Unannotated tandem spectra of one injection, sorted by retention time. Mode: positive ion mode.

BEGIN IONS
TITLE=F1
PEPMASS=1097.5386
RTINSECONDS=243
391.282 32
767.295 32
807.328 26
885.368 999
886.367 331
902.393 214
902.889 53
903.392 38
END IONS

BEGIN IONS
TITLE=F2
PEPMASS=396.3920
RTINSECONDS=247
59.063 966
88.113 45
118.123 27
284.178 29
295.185 110
332.285 25
338.351 32
361.205 27
361.336 33
361.358 94
364.341 33
378.347 48
379.312 20
379.376 50
396.394 999
END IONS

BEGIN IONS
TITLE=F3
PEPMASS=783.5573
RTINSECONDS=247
393.297 999
413.266 424
642.518 21
765.516 35
765.543 22
783.567 633
END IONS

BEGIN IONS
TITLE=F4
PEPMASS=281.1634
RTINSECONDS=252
121.029 40
122.033 71
123.032 33
149.023 586
150.027 864
151.029 999
205.086 33
206.088 56
207.090 188
281.163 283
END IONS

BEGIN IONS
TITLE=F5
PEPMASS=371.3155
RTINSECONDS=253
55.059 37
57.072 63
59.063 514
71.090 30
83.050 73
101.062 220
111.045 289
129.055 893
138.140 25
147.065 276
161.125 54
241.180 211
259.189 292
304.267 56
312.317 38
354.301 54
354.352 74
371.319 999
END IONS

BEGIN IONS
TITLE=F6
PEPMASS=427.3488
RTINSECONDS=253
88.116 58
123.113 29
143.078 44
185.122 97
189.135 22
203.149 45
211.202 23
275.199 26
341.145 39
349.195 40
383.179 122
391.330 115
391.359 42
409.335 43
409.358 157
410.283 32
410.378 48
427.353 999
END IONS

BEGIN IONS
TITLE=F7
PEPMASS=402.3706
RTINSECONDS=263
88.113 37
147.114 28
159.114 45
179.109 27
241.192 27
301.142 51
319.177 26
340.354 27
342.095 28
353.302 40
353.347 43
361.300 29
367.338 522
384.365 43
385.209 43
385.229 27
385.343 999
402.374 706
END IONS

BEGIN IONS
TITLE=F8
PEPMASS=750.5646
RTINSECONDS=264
184.073 102
301.145 13
360.322 13
411.940 10
413.266 427
609.487 10
715.522 9
732.493 21
732.519 10
750.565 999
END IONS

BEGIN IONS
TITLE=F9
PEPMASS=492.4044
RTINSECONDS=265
60.081 30
101.106 28
102.128 999
149.024 39
251.047 55
307.108 89
363.173 192
369.002 27
419.231 147
457.382 28
475.302 312
492.406 784
END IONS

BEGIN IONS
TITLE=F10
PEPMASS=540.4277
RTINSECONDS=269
133.091 39
149.093 50
165.090 128
189.088 68
191.106 262
207.105 59
211.092 55
235.095 62
253.109 315
271.116 112
283.040 37
327.200 34
505.390 33
505.439 58
522.404 93
522.441 47
523.401 576
540.430 999
END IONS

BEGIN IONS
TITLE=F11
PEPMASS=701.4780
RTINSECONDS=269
59.063 33
121.098 38
184.073 98
311.258 999
319.219 21
319.236 31
392.250 68
400.236 92
423.295 36
423.328 47
433.297 24
603.519 28
666.495 30
666.546 59
683.425 38
683.475 551
END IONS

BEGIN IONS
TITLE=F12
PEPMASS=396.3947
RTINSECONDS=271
59.062 999
118.087 39
317.314 22
379.342 122
396.394 772
END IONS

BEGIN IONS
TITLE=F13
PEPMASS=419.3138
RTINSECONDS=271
57.071 34
71.087 149
85.103 59
127.147 95
149.023 460
149.077 12
167.034 49
275.166 123
293.167 96
293.182 71
360.325 31
370.342 10
378.130 39
402.344 38
419.316 999
END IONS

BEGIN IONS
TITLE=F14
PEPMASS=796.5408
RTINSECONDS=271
184.074 74
227.200 6
312.262 8
313.274 7
387.272 8
517.474 18
518.459 9
518.481 15
613.486 40
637.490 8
655.473 9
655.513 14
737.482 40
738.506 105
751.303 9
778.534 166
779.645 6
796.544 999
END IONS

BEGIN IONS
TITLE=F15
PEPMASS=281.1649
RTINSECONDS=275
121.028 46
122.030 41
123.032 43
149.022 560
150.026 860
151.028 999
205.084 33
206.085 62
207.092 116
281.162 261
END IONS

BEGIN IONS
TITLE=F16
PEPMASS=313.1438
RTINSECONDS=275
59.062 27
91.054 768
121.031 29
149.022 999
205.085 315
212.133 36
239.063 34
255.275 20
313.143 439
END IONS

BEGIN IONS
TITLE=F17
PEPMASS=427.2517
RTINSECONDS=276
57.069 12
59.063 19
88.113 14
105.028 19
129.051 15
164.981 138
179.000 240
194.992 20
247.063 122
261.075 27
329.144 24
344.980 23
383.179 20
392.358 45
409.382 25
410.229 21
410.369 39
427.250 999
END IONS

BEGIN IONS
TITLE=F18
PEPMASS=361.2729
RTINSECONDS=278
59.059 133
91.057 69
95.088 98
105.035 103
106.038 44
119.088 71
121.099 95
145.099 52
163.074 507
164.077 361
240.987 156
278.195 24
301.139 999
301.205 75
301.224 25
302.128 50
303.144 50
344.162 53
END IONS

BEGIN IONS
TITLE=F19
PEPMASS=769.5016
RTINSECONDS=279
204.094 36
269.229 37
311.256 522
361.276 266
432.220 53
433.219 34
457.242 57
459.225 64
491.405 41
610.503 30
628.530 36
654.569 39
733.500 33
751.475 67
751.523 67
760.933 56
761.455 51
769.493 999
END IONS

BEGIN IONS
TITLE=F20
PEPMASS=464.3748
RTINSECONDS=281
74.098 263
88.114 24
149.025 20
171.138 49
301.160 46
302.143 17
341.019 24
419.307 74
419.335 40
423.320 270
429.241 68
429.266 27
429.291 20
447.133 42
447.250 21
447.320 35
447.404 126
464.378 999
END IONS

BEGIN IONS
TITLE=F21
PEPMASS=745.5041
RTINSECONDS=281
184.068 38
237.230 30
311.258 999
337.274 950
465.360 42
573.497 89
647.502 31
709.476 25
727.480 42
727.506 65
727.536 36
745.509 691
END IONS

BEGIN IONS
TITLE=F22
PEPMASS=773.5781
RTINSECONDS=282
184.073 30
256.261 6
311.265 7
568.537 16
590.513 174
714.506 174
751.579 6
771.057 5
771.139 9
773.573 999
END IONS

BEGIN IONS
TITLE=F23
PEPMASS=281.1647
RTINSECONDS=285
121.028 37
122.031 52
123.033 36
127.088 23
149.023 617
150.026 815
151.028 999
205.084 28
206.088 84
207.091 176
281.163 252
END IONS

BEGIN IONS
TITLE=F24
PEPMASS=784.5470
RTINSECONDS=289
184.072 47
269.223 7
339.287 24
357.299 14
365.315 6
367.331 6
392.293 6
403.282 11
599.498 18
625.516 79
643.531 296
725.487 7
726.490 6
726.513 13
748.518 8
766.570 198
784.556 999
END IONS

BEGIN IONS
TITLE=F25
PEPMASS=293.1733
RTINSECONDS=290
95.085 130
102.126 494
123.082 111
149.019 446
151.083 123
168.060 172
180.117 89
181.051 134
192.125 92
210.035 96
210.155 144
235.094 153
237.112 581
237.123 102
275.182 110
275.208 220
276.260 221
293.171 999
END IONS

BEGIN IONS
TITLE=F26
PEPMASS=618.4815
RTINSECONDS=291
292.204 34
309.242 27
327.254 38
391.284 24
455.332 41
517.483 80
556.679 23
558.463 999
559.432 74
559.471 174
583.293 28
583.395 34
583.426 35
583.481 62
END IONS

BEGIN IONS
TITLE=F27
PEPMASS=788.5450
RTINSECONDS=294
184.074 32
311.259 725
335.259 90
337.273 373
339.289 125
363.288 763
597.493 16
599.483 41
599.512 36
603.541 58
647.494 30
735.466 24
753.512 130
770.532 16
771.517 460
788.537 999
END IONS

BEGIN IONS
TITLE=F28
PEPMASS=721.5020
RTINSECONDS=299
184.071 41
285.244 17
311.259 432
313.147 18
313.272 521
314.151 14
339.284 26
535.479 38
536.478 173
549.485 34
606.560 56
661.467 42
662.446 19
663.503 28
663.530 19
685.489 24
703.493 37
721.509 999
END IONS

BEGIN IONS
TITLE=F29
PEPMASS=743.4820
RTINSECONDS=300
311.253 35
313.280 33
352.353 29
353.350 12
405.196 19
431.181 14
431.224 133
433.234 98
465.366 17
494.391 18
602.502 16
602.529 12
628.535 18
683.555 17
684.472 12
697.512 17
725.480 19
743.490 999
END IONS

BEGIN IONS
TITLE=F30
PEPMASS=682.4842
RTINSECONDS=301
319.224 143
364.265 153
383.250 80
469.477 30
493.398 167
493.483 35
498.494 45
499.489 207
520.485 54
567.487 38
622.399 34
622.484 69
623.484 459
623.535 34
647.533 50
665.449 36
665.485 95
682.486 999
END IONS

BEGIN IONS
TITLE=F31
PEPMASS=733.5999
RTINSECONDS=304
184.072 250
548.471 84
592.503 31
675.543 999
END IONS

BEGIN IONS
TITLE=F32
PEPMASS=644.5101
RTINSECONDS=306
279.151 238
313.285 217
366.365 443
366.383 703
371.246 505
399.273 346
413.283 581
427.315 379
439.369 342
453.364 261
459.283 999
481.403 217
481.427 780
481.443 492
483.361 247
609.450 572
609.480 554
609.516 227
END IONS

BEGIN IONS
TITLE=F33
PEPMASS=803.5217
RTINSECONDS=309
184.073 89
185.074 12
293.223 12
311.255 25
312.262 23
325.273 15
339.289 382
364.291 18
377.305 20
378.304 23
385.275 243
413.265 512
475.282 16
716.522 38
785.523 67
785.581 33
786.556 25
803.530 999
END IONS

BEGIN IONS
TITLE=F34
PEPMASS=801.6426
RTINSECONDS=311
184.074 228
311.258 16
341.300 15
342.308 17
392.288 17
444.218 14
503.295 14
519.493 31
617.468 45
618.459 245
642.505 21
642.529 14
739.506 21
741.439 16
742.455 260
765.520 15
783.550 34
801.643 999
END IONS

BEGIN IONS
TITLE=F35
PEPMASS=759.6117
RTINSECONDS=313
184.072 212
574.491 52
618.514 33
701.556 999
END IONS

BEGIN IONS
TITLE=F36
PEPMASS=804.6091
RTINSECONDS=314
184.073 999
311.251 71
312.265 65
339.287 144
340.293 114
378.307 77
385.274 87
413.265 339
414.269 359
619.519 134
619.556 85
704.523 978
745.478 84
760.483 192
786.515 118
786.559 91
786.642 68
787.536 71
END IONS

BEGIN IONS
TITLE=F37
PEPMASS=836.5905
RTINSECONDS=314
184.073 161
575.504 152
576.505 818
651.531 120
705.531 52
778.536 979
818.598 57
836.591 999
END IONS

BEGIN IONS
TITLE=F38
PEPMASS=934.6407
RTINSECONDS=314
415.176 35
471.235 54
527.301 85
563.224 29
581.239 53
583.359 20
619.289 20
637.284 27
637.308 52
675.354 58
693.357 123
731.417 72
749.422 211
787.497 15
805.488 45
843.537 15
861.552 21
934.641 999
END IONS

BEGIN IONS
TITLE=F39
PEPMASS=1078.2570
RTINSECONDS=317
543.424 25
543.452 67
667.428 80
667.452 23
668.434 35
718.554 27
724.518 23
726.506 999
727.499 184
1078.261 442
END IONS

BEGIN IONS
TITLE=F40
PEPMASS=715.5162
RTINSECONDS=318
184.073 225
476.294 23
521.450 26
521.467 22
543.443 131
667.432 154
668.436 36
698.462 46
704.521 999
705.535 168
715.524 232
END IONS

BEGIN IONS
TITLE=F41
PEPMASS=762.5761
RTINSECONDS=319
184.074 160
577.510 49
704.522 999
762.573 194
END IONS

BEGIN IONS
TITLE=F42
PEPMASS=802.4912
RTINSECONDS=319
184.073 999
185.076 87
311.261 85
325.276 131
339.292 351
349.274 242
361.278 70
377.306 112
450.298 85
476.317 125
521.448 103
704.533 94
742.474 223
743.441 118
744.546 96
784.557 78
784.592 78
785.535 209
END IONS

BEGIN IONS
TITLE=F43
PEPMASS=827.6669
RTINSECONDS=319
184.073 187
185.075 7
327.287 24
328.297 18
385.279 12
386.277 25
550.493 30
774.536 6
809.590 40
809.654 181
810.532 22
827.661 999
END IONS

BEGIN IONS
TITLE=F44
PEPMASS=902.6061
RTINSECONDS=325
339.291 78
625.519 999
885.552 177
END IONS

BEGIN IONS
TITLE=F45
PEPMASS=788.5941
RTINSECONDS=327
184.073 148
599.503 26
730.538 999
788.591 184
END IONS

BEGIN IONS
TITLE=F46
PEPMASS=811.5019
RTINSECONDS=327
625.518 113
626.522 999
END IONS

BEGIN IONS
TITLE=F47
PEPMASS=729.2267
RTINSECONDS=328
184.073 999
185.078 190
339.284 37
476.320 122
497.328 45
539.479 31
540.492 35
575.499 56
668.435 78
693.502 44
694.455 58
704.530 54
704.589 36
705.523 49
726.524 82
727.504 154
END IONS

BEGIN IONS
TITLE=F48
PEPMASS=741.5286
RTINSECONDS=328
184.074 227
476.314 23
547.473 46
569.459 129
570.450 34
682.470 43
693.446 168
694.449 42
730.536 999
731.540 258
741.527 302
END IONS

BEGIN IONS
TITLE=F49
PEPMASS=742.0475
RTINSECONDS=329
146.981 21
184.072 564
185.079 36
476.311 59
477.307 27
548.471 49
569.456 132
570.458 102
600.501 25
601.506 40
627.528 32
693.418 29
693.453 126
694.451 143
723.536 27
730.538 999
731.541 993
732.552 120
END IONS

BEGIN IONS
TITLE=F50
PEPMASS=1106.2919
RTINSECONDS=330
184.073 102
476.311 23
569.457 41
692.528 48
693.445 100
730.539 765
731.539 158
752.519 999
753.521 294
1106.294 309
END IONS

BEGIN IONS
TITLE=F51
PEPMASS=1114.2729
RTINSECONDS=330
184.071 19
476.297 34
476.328 13
667.396 12
692.512 19
693.511 42
714.506 16
730.537 107
731.550 91
732.545 77
749.514 61
752.509 36
752.556 11
753.534 52
804.528 13
804.560 27
1078.847 12
1114.278 999
END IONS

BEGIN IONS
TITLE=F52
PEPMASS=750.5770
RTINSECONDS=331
184.073 163
313.274 85
314.277 70
339.290 78
340.292 83
565.509 146
692.523 999
END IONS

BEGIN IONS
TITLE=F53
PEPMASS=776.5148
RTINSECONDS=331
184.073 293
223.062 28
281.049 67
341.016 54
355.071 132
371.104 116
429.086 84
445.121 64
503.111 60
577.508 30
593.458 164
717.446 214
718.538 999
730.533 83
731.518 31
731.554 68
741.200 45
758.564 30
END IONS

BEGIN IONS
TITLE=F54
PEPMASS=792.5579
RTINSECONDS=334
184.073 70
339.290 999
603.532 54
757.540 61
775.551 224
781.560 21
792.564 538
END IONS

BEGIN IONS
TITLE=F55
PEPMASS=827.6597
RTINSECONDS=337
125.000 5
184.073 217
339.289 7
340.289 6
389.315 6
390.313 9
391.299 6
599.507 23
642.548 8
686.561 6
767.543 11
768.465 8
809.589 6
809.659 16
810.513 6
827.663 999
END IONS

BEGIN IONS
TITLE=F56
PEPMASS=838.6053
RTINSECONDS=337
184.073 122
653.542 68
780.555 999
838.607 225
END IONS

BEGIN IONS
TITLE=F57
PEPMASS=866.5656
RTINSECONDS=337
184.073 91
361.272 29
363.291 52
365.307 128
367.318 26
385.276 21
387.286 96
389.307 67
589.519 999
650.512 24
650.534 21
762.477 21
807.589 62
808.577 514
813.566 21
831.562 33
848.611 21
849.551 262
END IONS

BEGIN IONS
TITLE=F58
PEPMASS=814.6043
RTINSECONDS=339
184.073 228
625.514 19
756.555 937
814.597 999
END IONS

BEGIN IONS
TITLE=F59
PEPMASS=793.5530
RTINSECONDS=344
184.073 75
339.290 999
340.293 979
604.533 38
740.527 44
758.541 101
776.549 507
END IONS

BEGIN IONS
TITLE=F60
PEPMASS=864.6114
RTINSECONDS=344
184.071 169
521.513 24
522.522 19
587.542 25
587.563 13
604.549 33
679.560 22
725.560 25
806.567 594
846.622 45
864.605 999
END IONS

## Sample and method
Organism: Mus musculus
Sample: method: QTOF positive mode; treatment: adipocyte conditioned medium, BSA; material: macrophages; genotype: wild type
Project: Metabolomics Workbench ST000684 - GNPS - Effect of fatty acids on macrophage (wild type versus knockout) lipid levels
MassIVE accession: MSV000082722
